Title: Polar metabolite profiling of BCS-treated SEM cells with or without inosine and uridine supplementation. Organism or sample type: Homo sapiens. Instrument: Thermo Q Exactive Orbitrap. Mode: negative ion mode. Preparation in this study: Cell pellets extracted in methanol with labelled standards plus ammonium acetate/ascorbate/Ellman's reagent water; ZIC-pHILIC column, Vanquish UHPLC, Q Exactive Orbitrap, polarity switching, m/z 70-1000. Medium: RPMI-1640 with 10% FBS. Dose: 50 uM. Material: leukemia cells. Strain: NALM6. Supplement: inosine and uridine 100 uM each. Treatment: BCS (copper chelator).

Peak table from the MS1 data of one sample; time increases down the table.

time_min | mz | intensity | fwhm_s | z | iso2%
9.81 | 315.017 | 1.7e5 | 9 | - | -
9.81 | 200.987 | 1.6e5 | 34 | - | -
9.81 | 373.022 | 1.6e5 | 14 | - | -
9.81 | 229.036 | 1.6e5 | 33 | - | -
9.81 | 353.043 | 1.6e5 | 13 | - | -
9.81 | 366.998 | 1.6e5 | 10 | - | -
9.81 | 307.031 | 1.4e5 | 15 | - | -
9.81 | 231.015 | 1.0e5 | 10 | - | -
9.81 | 675.082 | 6.8e4 | 10 | - | -
9.83 | 361.021 | 1.7e6 | 13 | 1 | -
9.83 | 161.047 | 1.4e6 | 14 | 1 | -
9.83 | 88.988 | 7.6e5 | 14 | - | -
9.83 | 345.058 | 4.3e5 | 14 | - | -
9.83 | 243.062 | 1.9e5 | 13 | - | -
9.83 | 465.069 | 1.8e5 | 15 | - | -
9.83 | 295.885 | 1.8e5 | 30 | - | -
9.83 | 221.067 | 1.2e5 | 14 | - | -
9.83 | 345.023 | 1.2e5 | 10 | - | -
9.83 | 425.093 | 1.2e5 | 7 | - | -
9.83 | 82.030 | 1.1e5 | 13 | - | -
9.83 | 336.327 | 1.1e5 | 27 | - | -
9.83 | 586.993 | 9.8e4 | 7 | - | -
9.83 | 379.965 | 9.8e4 | 19 | - | -
9.83 | 540.072 | 9.7e4 | 14 | - | -
9.83 | 285.025 | 7.8e4 | 8 | - | -
9.85 | 317.032 | 1.1e6 | 14 | - | -
9.85 | 365.036 | 1.0e6 | 14 | 1 | -
9.85 | 564.963 | 3.5e5 | 8 | - | -
9.85 | 360.026 | 3.5e5 | 16 | - | -
9.85 | 381.068 | 2.1e5 | 21 | - | -
9.85 | 185.010 | 2.0e5 | 52 | - | -
9.85 | 395.064 | 2.0e5 | 12 | - | -
9.85 | 463.072 | 1.5e5 | 15 | - | -
9.85 | 407.063 | 1.4e5 | 13 | - | -
9.85 | 111.021 | 1.2e5 | 19 | - | -
9.85 | 397.080 | 1.2e5 | 9 | - | -
9.85 | 197.997 | 1.1e5 | 8 | - | -
9.85 | 439.054 | 9.7e4 | 6 | - | -
9.85 | 175.038 | 8.5e4 | 10 | - | -
9.85 | 231.051 | 6.5e4 | 8 | - | -
9.87 | 321.046 | 1.1e6 | 14 | - | -
9.87 | 303.036 | 7.7e5 | 19 | - | -
9.87 | 277.037 | 2.8e5 | 17 | - | -
9.87 | 461.057 | 2.7e5 | 13 | 1 | -
9.87 | 174.014 | 2.5e5 | 14 | - | -
9.87 | 157.015 | 2.0e5 | 10 | - | -
9.87 | 507.043 | 1.7e5 | 10 | - | -
9.87 | 319.031 | 1.3e5 | 16 | - | -
9.87 | 395.083 | 1.3e5 | 24 | - | -
9.89 | 389.017 | 4.4e5 | 10 | - | -
9.89 | 521.059 | 3.4e5 | 37 | - | -
9.89 | 427.042 | 3.4e5 | 6 | - | -
9.89 | 467.085 | 3.0e5 | 16 | - | -
9.89 | 536.057 | 2.1e5 | 7 | - | -
9.89 | 201.039 | 1.9e5 | 9 | - | -
9.89 | 227.202 | 1.4e5 | 10 | - | -
9.89 | 169.009 | 1.4e5 | 30 | - | -
9.89 | 142.016 | 1.3e5 | 28 | - | -
9.89 | 154.063 | 1.2e5 | 33 | - | -
9.89 | 404.028 | 1.2e5 | 7 | - | -
9.89 | 128.000 | 1.1e5 | 9 | - | -
9.89 | 185.113 | 1.0e5 | 14 | - | -
9.89 | 147.034 | 8.6e4 | 7 | - | -
9.89 | 193.008 | 7.6e4 | 7 | - | -
9.91 | 537.054 | 5.8e5 | 12 | 1 | -
9.91 | 257.030 | 1.8e5 | 17 | - | -
9.91 | 297.883 | 1.4e5 | 30 | - | -
9.91 | 538.073 | 1.4e5 | 9 | - | -
9.91 | 391.088 | 1.4e5 | 12 | - | -
9.91 | 168.014 | 7.7e4 | 5 | - | -
9.93 | 323.062 | 1.3e6 | 36 | - | -
9.93 | 273.025 | 4.0e5 | 19 | - | -
9.93 | 259.977 | 1.7e5 | 27 | - | -
9.93 | 174.964 | 1.2e5 | 16 | - | -
9.93 | 388.021 | 1.1e5 | 7 | - | -
9.95 | 326.973 | 2.6e5 | 14 | - | -
9.95 | 122.992 | 1.4e5 | 37 | - | -
9.95 | 188.983 | 1.4e5 | 19 | - | -
9.97 | 249.062 | 2.7e5 | 16 | - | -
9.97 | 365.084 | 2.7e5 | 23 | - | -
9.97 | 256.236 | 2.0e5 | 19 | - | -
9.97 | 199.026 | 1.1e5 | 10 | - | -
9.99 | 422.782 | 3.2e5 | 7 | - | -
9.99 | 497.055 | 2.2e5 | 13 | - | -
9.99 | 535.037 | 2.0e5 | 13 | - | -
10.01 | 426.030 | 8.8e5 | 13 | - | -
10.01 | 72.993 | 8.0e5 | 7 | - | -
10.01 | 459.000 | 4.9e5 | 15 | - | -
10.01 | 422.790 | 4.6e5 | 20 | - | -
10.01 | 452.992 | 3.3e5 | 21 | - | -
10.01 | 423.262 | 3.0e5 | 10 | - | -
10.01 | 98.025 | 2.9e5 | 80 | - | -
10.01 | 247.046 | 1.9e5 | 22 | - | -
10.01 | 394.950 | 1.6e5 | 9 | - | -
10.02 | 135.038 | 1.5e6 | 17 | - | -
10.02 | 135.074 | 1.4e6 | 9 | - | -
10.02 | 207.005 | 6.9e5 | 7 | - | -
10.02 | 207.096 | 2.7e5 | 9 | - | -
10.04 | 423.046 | 1.5e6 | 14 | - | -
10.04 | 228.997 | 1.4e6 | 51 | - | -
10.04 | 134.988 | 1.4e6 | 9 | - | -
10.04 | 332.062 | 1.1e6 | 14 | - | -
10.04 | 423.060 | 7.8e5 | 21 | - | -
10.04 | 261.025 | 5.4e5 | 14 | - | -
10.04 | 311.062 | 4.9e5 | 21 | - | -
10.04 | 278.056 | 3.2e5 | 20 | - | -
10.04 | 207.029 | 3.1e5 | 19 | - | -
10.04 | 206.934 | 2.6e5 | 13 | - | -
10.04 | 207.093 | 2.6e5 | 17 | - | -
10.04 | 290.007 | 2.5e5 | 20 | - | -
10.04 | 218.024 | 2.5e5 | 16 | - | -
10.04 | 100.986 | 1.5e5 | 45 | - | -
10.04 | 206.998 | 1.5e5 | 8 | - | -
10.06 | 438.982 | 1.6e6 | 14 | - | -
10.06 | 195.052 | 4.4e5 | 17 | - | -
10.06 | 89.006 | 4.0e5 | 10 | - | -
10.06 | 422.797 | 3.8e5 | 7 | - | -
10.06 | 732.050 | 3.7e5 | 10 | - | -
10.06 | 114.057 | 3.3e5 | 51 | - | -
10.06 | 533.205 | 2.2e5 | 10 | - | -
10.06 | 308.051 | 2.2e5 | 9 | - | -
10.06 | 477.069 | 2.1e5 | 45 | - | -
10.06 | 531.083 | 1.7e5 | 10 | - | -
10.08 | 217.036 | 6.6e5 | 20 | - | -
10.08 | 105.758 | 4.9e5 | 28 | - | -
10.08 | 602.987 | 4.8e5 | 28 | - | -
10.08 | 282.020 | 3.9e5 | 20 | - | -
10.08 | 88.986 | 3.6e5 | 27 | - | -
10.08 | 423.248 | 3.5e5 | 15 | - | -
10.08 | 310.988 | 3.4e5 | 51 | - | -
10.08 | 483.043 | 3.2e5 | 27 | - | -
10.08 | 228.984 | 3.0e5 | 16 | - | -
10.08 | 84.009 | 1.6e5 | 23 | - | -
10.10 | 647.006 | 1.2e6 | 13 | 1 | -
10.10 | 87.009 | 1.1e6 | 5 | - | -
10.10 | 157.013 | 9.4e5 | 50 | - | -
10.10 | 534.969 | 8.4e5 | 15 | 1 | -
10.10 | 527.066 | 4.2e5 | 16 | - | -
10.10 | 757.967 | 2.4e5 | 16 | - | -
10.10 | 519.190 | 2.4e5 | 24 | - | -
10.10 | 101.003 | 1.9e5 | 33 | - | -
10.10 | 281.463 | 1.9e5 | 7 | - | -
10.10 | 350.976 | 1.8e5 | 29 | - | -
10.12 | 135.072 | 1.3e6 | 16 | - | -
10.12 | 135.021 | 7.3e5 | 16 | - | -
10.12 | 207.007 | 7.0e5 | 8 | - | -
10.12 | 497.137 | 3.1e5 | 9 | - | -
10.12 | 210.023 | 2.4e5 | 14 | - | -
10.12 | 117.017 | 2.1e5 | 14 | - | -
10.12 | 74.000 | 1.7e5 | 10 | - | -
10.12 | 157.016 | 1.7e5 | 16 | - | -
10.14 | 422.999 | 1.4e6 | 28 | - | -
10.14 | 279.052 | 1.3e6 | 28 | 1 | 12
10.14 | 422.984 | 6.2e5 | 28 | - | -
10.14 | 362.051 | 4.0e5 | 16 | - | -
10.14 | 439.985 | 3.3e5 | 14 | - | -
10.14 | 713.505 | 2.4e5 | 17 | - | -
10.14 | 333.066 | 2.1e5 | 9 | - | -
10.14 | 116.037 | 2.1e5 | 16 | - | -
10.14 | 158.926 | 2.0e5 | 17 | - | -
10.14 | 417.041 | 1.9e5 | 19 | - | -
10.16 | 422.993 | 1.5e6 | 34 | - | -
10.16 | 289.115 | 7.6e5 | 13 | - | -
10.16 | 134.991 | 6.7e5 | 9 | - | -
10.16 | 135.015 | 4.8e5 | 10 | - | -
10.16 | 101.005 | 2.7e5 | 29 | - | -
10.16 | 81.778 | 1.3e5 | 13 | - | -
10.18 | 426.021 | 1.5e6 | 16 | 1 | -
10.18 | 307.048 | 1.2e6 | 28 | - | -
10.18 | 319.044 | 8.6e5 | 19 | - | -
10.18 | 367.486 | 6.1e5 | 15 | 2 | -
10.18 | 112.989 | 5.3e5 | 10 | - | -
10.18 | 71.014 | 4.8e5 | 8 | - | -
10.18 | 421.996 | 3.9e5 | 29 | - | -
10.18 | 392.903 | 3.3e5 | 17 | - | -
10.18 | 164.029 | 2.1e5 | 26 | - | -
10.18 | 437.006 | 1.6e5 | 7 | - | -
10.18 | 261.062 | 1.6e5 | 36 | - | -
10.20 | 402.995 | 1.3e6 | 14 | 1 | -
10.20 | 78.959 | 6.1e5 | 22 | - | -
10.20 | 264.474 | 5.0e5 | 23 | - | -
10.20 | 306.051 | 3.4e5 | 19 | - | -
10.20 | 587.979 | 2.7e5 | 8 | - | -
10.20 | 135.053 | 1.8e5 | 7 | - | -
10.20 | 152.037 | 1.7e5 | 31 | - | -
10.20 | 238.979 | 1.5e5 | 77 | - | -
10.20 | 263.058 | 1.5e5 | 19 | - | -
10.22 | 275.013 | 2.1e5 | 136 | - | -
10.22 | 307.034 | 1.0e5 | 13 | - | -
10.24 | 545.968 | 3.7e5 | 9 | - | -
10.26 | 72.993 | 4.3e5 | 6 | - | -
10.26 | 308.979 | 3.9e5 | 16 | - | -
10.26 | 267.036 | 3.6e5 | 26 | - | -
10.26 | 516.974 | 3.1e5 | 10 | - | -
10.26 | 189.022 | 3.0e5 | 20 | - | -
10.26 | 190.037 | 1.7e5 | 16 | - | -
10.26 | 76.012 | 1.2e5 | 15 | - | -
10.28 | 363.068 | 2.2e5 | 43 | - | -
10.28 | 349.054 | 1.8e5 | 15 | - | -
10.28 | 407.083 | 1.3e5 | 15 | - | -
10.28 | 112.013 | 1.0e5 | 10 | - | -
10.30 | 362.041 | 1.6e6 | 24 | - | -
10.30 | 309.046 | 1.3e6 | 16 | 1 | -
10.30 | 134.049 | 6.3e5 | 56 | - | -
10.30 | 368.008 | 2.3e5 | 14 | - | -
10.30 | 211.002 | 1.6e5 | 17 | - | -
10.30 | 205.160 | 1.4e5 | 12 | - | -
10.30 | 202.037 | 9.4e4 | 14 | - | -
10.31 | 135.074 | 7.0e5 | 8 | - | -
10.31 | 241.060 | 2.6e5 | 28 | - | -
10.31 | 137.026 | 1.4e5 | 8 | - | -
10.31 | 143.073 | 1.0e5 | 37 | - | -
10.33 | 132.032 | 4.1e5 | 13 | - | -
10.33 | 467.045 | 3.2e5 | 15 | - | -
10.35 | 155.000 | 5.0e5 | 5 | - | -
10.35 | 71.014 | 4.2e5 | 6 | - | -
10.35 | 72.993 | 3.9e5 | 18 | - | -
10.35 | 381.037 | 3.7e5 | 28 | - | -
10.35 | 175.037 | 3.5e5 | 14 | - | -
10.35 | 422.794 | 2.9e5 | 29 | - | -
10.35 | 244.971 | 1.3e5 | 20 | - | -
10.35 | 134.019 | 1.1e5 | 8 | - | -
10.35 | 273.025 | 7.7e4 | 9 | - | -
10.37 | 259.022 | 1.3e6 | 14 | - | -
10.37 | 247.046 | 1.8e5 | 9 | - | -
10.37 | 241.012 | 1.6e5 | 15 | - | -
10.37 | 248.973 | 1.4e5 | 20 | - | -
10.37 | 453.994 | 1.2e5 | 10 | - | -
10.37 | 291.036 | 1.1e5 | 30 | - | -
10.37 | 297.153 | 1.1e5 | 7 | - | -
10.37 | 139.995 | 1.1e5 | 13 | - | -
10.37 | 174.014 | 9.8e4 | 41 | - | -
10.39 | 372.003 | 2.6e5 | 22 | - | -
10.39 | 557.081 | 2.3e5 | 29 | - | -
10.39 | 221.031 | 1.3e5 | 12 | - | -
10.41 | 127.005 | 1.5e6 | 119 | - | -
10.41 | 155.000 | 5.6e5 | 13 | - | -
10.41 | 461.057 | 1.4e5 | 25 | - | -
10.41 | 580.026 | 1.1e5 | 8 | - | -
10.41 | 303.084 | 9.6e4 | 15 | - | -
10.41 | 368.966 | 9.0e4 | 21 | - | -
10.43 | 135.072 | 4.2e5 | 18 | - | -
10.43 | 295.885 | 2.2e5 | 30 | - | -
10.43 | 263.041 | 2.2e5 | 19 | - | -
10.43 | 187.026 | 1.2e5 | 18 | - | -
10.45 | 87.009 | 1.0e6 | 5 | - | -
10.45 | 357.970 | 3.1e5 | 21 | - | -
10.45 | 399.042 | 1.5e5 | 17 | - | -
10.45 | 154.982 | 1.2e5 | 33 | - | -
10.45 | 275.088 | 1.1e5 | 8 | - | -
10.45 | 306.940 | 1.1e5 | 34 | - | -
10.45 | 93.035 | 9.3e4 | 89 | - | -
10.47 | 71.014 | 3.9e5 | 7 | - | -
10.47 | 297.883 | 1.9e5 | 8 | - | -
10.47 | 206.031 | 1.5e5 | 19 | - | -
10.47 | 757.968 | 1.1e5 | 12 | - | -
10.47 | 353.008 | 9.6e4 | 9 | - | -
10.47 | 280.056 | 7.9e4 | 26 | - | -
10.47 | 357.047 | 6.3e4 | 12 | - | -
10.49 | 76.970 | 4.3e5 | 117 | - | -
10.49 | 135.013 | 8.8e4 | 20 | - | -
10.49 | 201.041 | 7.8e4 | 7 | - | -
10.49 | 153.020 | 6.0e4 | 9 | - | -
10.49 | 164.036 | 5.9e4 | 12 | - | -
10.51 | 341.073 | 1.1e6 | 18 | 1 | -
10.51 | 134.989 | 5.2e5 | 13 | - | -
10.51 | 539.069 | 2.6e5 | 25 | - | -
10.51 | 170.011 | 1.9e5 | 56 | - | -
10.51 | 154.976 | 1.9e5 | 13 | - | -
10.51 | 143.109 | 1.6e5 | 11 | - | -
10.51 | 256.236 | 1.5e5 | 22 | - | -
10.51 | 197.997 | 1.3e5 | 11 | - | -
10.51 | 136.005 | 8.4e4 | 16 | - | -
10.51 | 156.031 | 8.0e4 | 7 | - | -
10.53 | 275.041 | 3.0e5 | 26 | - | -
10.53 | 423.248 | 2.0e5 | 16 | - | -
10.53 | 200.998 | 1.9e5 | 85 | - | -
10.53 | 465.089 | 1.4e5 | 30 | - | -
10.53 | 368.977 | 1.2e5 | 14 | - | -
10.53 | 259.977 | 1.0e5 | 33 | - | -
10.53 | 227.022 | 1.0e5 | 8 | - | -
10.53 | 94.993 | 6.9e4 | 9 | - | -
10.55 | 135.074 | 3.8e5 | 13 | - | -
10.55 | 453.994 | 1.4e5 | 18 | - | -
10.55 | 326.188 | 1.3e5 | 84 | - | -
10.55 | 88.040 | 1.2e5 | 81 | - | -
10.55 | 365.084 | 8.1e4 | 13 | - | -
10.55 | 85.004 | 6.1e4 | 14 | - | -
10.55 | 237.125 | 6.1e4 | 11 | - | -
10.57 | 451.073 | 2.7e5 | 16 | - | -
10.57 | 422.787 | 1.8e5 | 12 | - | -
10.57 | 299.041 | 1.3e5 | 21 | - | -
10.57 | 246.990 | 1.3e5 | 11 | - | -
10.57 | 128.008 | 1.1e5 | 82 | - | -
10.57 | 603.990 | 9.7e4 | 11 | - | -
10.57 | 336.327 | 8.6e4 | 57 | - | -
10.57 | 509.059 | 7.1e4 | 29 | - | -
10.57 | 302.052 | 5.9e4 | 6 | - | -
10.57 | 175.088 | 5.5e4 | 5 | - | -
10.59 | 184.987 | 1.2e6 | 21 | - | -
10.59 | 87.009 | 8.8e5 | 7 | - | -
10.59 | 263.021 | 3.2e5 | 14 | - | -
10.59 | 149.010 | 2.5e5 | 15 | - | -
10.59 | 367.974 | 1.6e5 | 31 | - | -
10.59 | 168.031 | 1.3e5 | 12 | - | -
10.59 | 321.027 | 1.3e5 | 21 | - | -
10.59 | 400.994 | 1.3e5 | 15 | - | -
10.59 | 145.052 | 1.2e5 | 34 | - | -
10.59 | 130.016 | 1.1e5 | 32 | - | -
10.59 | 135.016 | 1.1e5 | 15 | - | -
10.59 | 112.053 | 6.0e4 | 13 | - | -
10.61 | 235.046 | 6.4e5 | 18 | - | -
10.61 | 71.014 | 4.1e5 | 18 | - | -
10.61 | 291.016 | 3.0e5 | 14 | - | -
10.61 | 146.019 | 9.7e4 | 79 | - | -
10.61 | 388.966 | 8.9e4 | 18 | - | -
10.61 | 229.987 | 8.1e4 | 48 | - | -
10.61 | 129.094 | 7.9e4 | 8 | - | -
10.61 | 273.025 | 7.0e4 | 8 | - | -
10.63 | 89.024 | 1.3e6 | 6 | 1 | -
10.63 | 96.960 | 4.6e5 | 32 | - | -
10.63 | 319.012 | 2.0e5 | 20 | - | -
10.63 | 178.993 | 1.6e5 | 86 | - | -
10.63 | 493.064 | 1.3e5 | 21 | - | -
10.63 | 295.031 | 1.3e5 | 20 | - | -
10.63 | 312.172 | 1.1e5 | 36 | - | -
10.63 | 144.032 | 8.7e4 | 27 | - | -
10.63 | 474.975 | 8.5e4 | 11 | - | -
10.63 | 195.031 | 5.8e4 | 7 | - | -
10.65 | 303.017 | 1.1e5 | 16 | - | -
10.65 | 295.067 | 1.1e5 | 46 | - | -
10.65 | 262.025 | 8.7e4 | 13 | - | -
10.65 | 194.997 | 8.3e4 | 9 | - | -
10.65 | 193.009 | 7.8e4 | 16 | - | -
10.67 | 75.009 | 1.2e6 | 18 | - | -
10.67 | 134.990 | 3.7e5 | 16 | - | -
10.67 | 276.987 | 1.1e5 | 87 | - | -
10.67 | 558.113 | 9.1e4 | 15 | - | -
10.67 | 689.007 | 8.7e4 | 11 | - | -
10.67 | 238.008 | 7.9e4 | 27 | - | -
10.67 | 307.031 | 7.7e4 | 15 | - | -
10.67 | 132.032 | 7.5e4 | 6 | - | -
10.68 | 135.027 | 6.0e5 | 15 | - | -
10.68 | 402.011 | 3.6e5 | 18 | - | -
10.68 | 667.024 | 1.8e5 | 27 | - | -
10.68 | 421.042 | 1.3e5 | 30 | - | -
10.68 | 231.051 | 1.1e5 | 21 | - | -
10.68 | 382.965 | 1.1e5 | 73 | - | -
10.70 | 265.056 | 4.3e5 | 14 | - | -
10.70 | 242.177 | 2.0e5 | 107 | - | -
10.70 | 289.068 | 1.1e5 | 12 | - | -
10.70 | 129.057 | 1.1e5 | 19 | - | -
10.70 | 403.031 | 8.4e4 | 20 | - | -
10.70 | 181.027 | 8.3e4 | 26 | - | -
10.70 | 365.975 | 6.7e4 | 14 | - | -
10.72 | 261.948 | 4.2e5 | 22 | - | -
10.72 | 523.074 | 3.3e5 | 65 | - | -
10.72 | 239.004 | 2.9e5 | 61 | - | -
10.72 | 541.085 | 2.4e5 | 25 | - | -
10.72 | 343.031 | 1.5e5 | 21 | - | -
10.72 | 213.041 | 1.3e5 | 21 | - | -
10.72 | 395.063 | 6.8e4 | 14 | - | -
10.72 | 292.067 | 6.7e4 | 6 | - | -
10.74 | 334.046 | 1.3e6 | 19 | - | -
10.74 | 525.054 | 2.3e5 | 16 | - | -
10.74 | 427.073 | 1.6e5 | 29 | - | -
10.74 | 128.000 | 1.5e5 | 64 | - | -
10.74 | 254.979 | 1.4e5 | 25 | - | -
10.74 | 131.000 | 1.0e5 | 18 | - | -
10.74 | 422.787 | 9.7e4 | 8 | - | -
10.74 | 171.104 | 9.1e4 | 16 | - | -
10.74 | 171.140 | 8.1e4 | 27 | - | -
10.74 | 317.052 | 5.7e4 | 14 | - | -
10.76 | 477.069 | 2.3e5 | 41 | - | -
10.76 | 404.028 | 2.1e5 | 23 | - | -
10.76 | 236.024 | 8.6e4 | 9 | - | -
10.76 | 213.079 | 8.6e4 | 11 | - | -
10.76 | 305.986 | 7.3e4 | 11 | - | -
10.78 | 96.960 | 6.6e5 | 6 | - | -
10.78 | 365.035 | 3.2e5 | 23 | 1 | -
10.78 | 421.007 | 1.6e5 | 23 | - | -
10.78 | 338.066 | 1.5e5 | 9 | - | -
10.78 | 112.014 | 9.5e4 | 40 | - | -
10.78 | 449.038 | 9.4e4 | 27 | - | -
10.78 | 407.083 | 8.5e4 | 67 | - | -
10.78 | 139.016 | 7.4e4 | 12 | - | -
10.78 | 433.062 | 6.4e4 | 13 | - | -
10.80 | 124.000 | 5.0e5 | 23 | - | -
10.80 | 168.982 | 4.6e5 | 12 | - | -
10.80 | 482.047 | 2.5e5 | 13 | - | -
10.80 | 201.005 | 1.3e5 | 19 | - | -
10.80 | 326.964 | 9.7e4 | 33 | - | -
10.80 | 241.036 | 9.6e4 | 15 | - | -
10.80 | 115.041 | 8.8e4 | 78 | - | -
10.80 | 99.020 | 8.7e4 | 6 | - | -
10.80 | 291.053 | 7.7e4 | 19 | - | -
10.82 | 483.043 | 9.7e5 | 14 | 1 | -
10.82 | 744.086 | 2.9e5 | 13 | - | -
10.82 | 371.538 | 2.2e5 | 16 | - | -
10.82 | 395.027 | 1.6e5 | 20 | - | -
